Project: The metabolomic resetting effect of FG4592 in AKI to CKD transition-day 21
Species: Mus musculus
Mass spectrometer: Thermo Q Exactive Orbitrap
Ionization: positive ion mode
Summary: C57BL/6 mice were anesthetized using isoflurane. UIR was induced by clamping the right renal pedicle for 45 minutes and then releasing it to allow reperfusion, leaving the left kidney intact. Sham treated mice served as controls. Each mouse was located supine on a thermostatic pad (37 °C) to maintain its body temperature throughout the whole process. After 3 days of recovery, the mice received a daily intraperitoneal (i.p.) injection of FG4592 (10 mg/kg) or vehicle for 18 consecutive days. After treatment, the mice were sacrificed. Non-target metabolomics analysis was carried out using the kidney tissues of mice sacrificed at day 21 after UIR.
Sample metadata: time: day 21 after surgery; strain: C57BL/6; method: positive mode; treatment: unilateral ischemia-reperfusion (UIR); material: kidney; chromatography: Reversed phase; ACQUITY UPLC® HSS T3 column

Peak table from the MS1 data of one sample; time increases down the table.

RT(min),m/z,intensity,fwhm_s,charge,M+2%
12.65,129.1,2.4e5,12,-,-
12.65,125.1,2.3e5,24,-,-
12.65,237.2,2.2e5,20,-,-
12.65,112.0,2.1e5,14,-,-
12.65,112.1,1.7e5,45,-,-
12.65,135.1,1.6e5,15,-,-
12.68,546.3,2.3e6,14,1,-
12.68,114.1,1.1e6,15,-,-
12.68,136.1,9.1e5,6,-,-
12.68,391.3,8.4e5,88,-,-
12.68,196.0,7.4e5,273,1,-
12.68,339.2,6.4e5,8,-,-
12.68,146.1,4.8e5,17,-,-
12.68,583.3,4.4e5,39,-,-
12.68,194.1,3.7e5,45,-,-
12.68,187.1,3.7e5,14,-,-
12.68,551.5,3.6e5,33,-,-
12.68,90.1,3.5e5,87,-,-
12.68,98.1,2.8e5,46,-,-
12.68,263.2,2.7e5,22,-,-
12.68,337.3,2.7e5,18,-,-
12.68,116.1,2.1e5,18,-,-
12.68,574.3,1.7e5,24,-,-
12.68,154.1,1.7e5,45,-,-
12.70,223.1,1.1e6,12,-,-
12.70,297.2,1.1e6,6,-,-
12.70,302.3,7.7e5,8,-,-
12.70,338.3,6.7e5,15,1,-
12.70,140.1,5.9e5,8,-,-
12.70,468.3,5.2e5,9,-,-
12.70,186.1,2.8e5,19,-,-
12.70,378.3,2.7e5,12,-,-
12.70,772.5,2.3e5,11,-,-
12.70,806.6,1.7e5,19,-,-
12.73,296.2,1.0e6,5,-,-
12.73,268.3,9.9e5,6,-,-
12.73,295.2,9.9e5,11,-,-
12.73,527.3,7.1e5,18,1,-
12.73,522.3,4.5e5,15,-,-
12.73,163.0,4.5e5,12,-,-
12.73,300.2,4.4e5,6,-,-
12.73,162.1,1.8e5,14,-,-
12.73,188.1,1.7e5,25,-,-
12.73,184.1,1.6e5,12,-,-
12.75,116.1,2.4e6,20,-,-
12.75,132.1,2.2e6,14,-,-
12.75,258.3,1.6e6,6,-,-
12.75,278.2,1.2e6,6,-,-
12.75,272.3,8.1e5,6,-,-
12.75,181.1,7.3e5,8,1,-
12.75,282.3,6.5e5,9,-,-
12.75,180.1,4.4e5,6,-,-
12.75,224.1,3.7e5,9,-,-
12.75,138.1,3.5e5,27,-,-
12.75,356.4,3.4e5,24,-,-
12.75,122.1,1.9e5,12,-,-
12.75,142.1,1.9e5,52,-,-
12.75,103.1,1.6e5,58,-,-
12.78,113.0,1.7e6,12,-,-
12.78,330.3,8.7e5,8,1,-
12.78,140.1,4.8e5,10,-,-
12.78,644.4,3.2e5,34,1,-
12.78,129.1,2.9e5,13,-,-
12.78,779.5,2.7e5,18,1,-
12.78,125.1,2.6e5,20,-,-
12.78,316.7,2.6e5,13,-,-
12.80,317.7,1.5e6,16,-,-
12.80,296.1,1.1e6,8,-,-
12.80,318.2,5.2e5,12,-,-
12.80,506.4,5.1e5,16,1,-
12.80,296.6,5.0e5,15,-,-
12.80,544.3,4.9e5,16,1,-
12.80,153.0,4.6e5,10,-,-
12.80,107.1,4.5e5,12,-,-
12.80,307.1,4.0e5,15,-,-
12.80,814.7,3.6e5,23,-,-
12.80,598.3,2.1e5,16,-,-
12.83,464.3,1.9e6,24,1,-
12.83,991.7,1.6e6,9,1,15
12.83,137.1,1.5e6,7,-,-
12.83,306.2,1.1e6,16,-,-
12.83,534.3,7.9e5,10,1,-
12.83,313.3,6.8e5,30,-,-
12.83,318.7,6.1e5,12,-,-
12.83,440.3,4.9e5,19,1,-
12.83,223.1,4.8e5,7,-,-
12.83,326.2,4.5e5,10,-,-
12.83,523.3,3.5e5,9,-,-
12.83,184.1,3.2e5,12,-,-
12.83,124.1,3.1e5,10,-,-
12.83,119.1,2.4e5,17,-,-
12.85,171.1,1.7e6,25,1,-
12.85,575.5,1.0e6,40,-,-
12.85,183.0,8.6e5,57,-,-
12.85,270.3,6.4e5,6,-,-
12.85,524.8,5.8e5,12,1,-
12.85,200.0,5.2e5,131,-,-
12.85,146.1,4.5e5,9,-,-
12.85,306.7,3.5e5,9,-,-
12.85,187.1,2.6e5,30,-,-
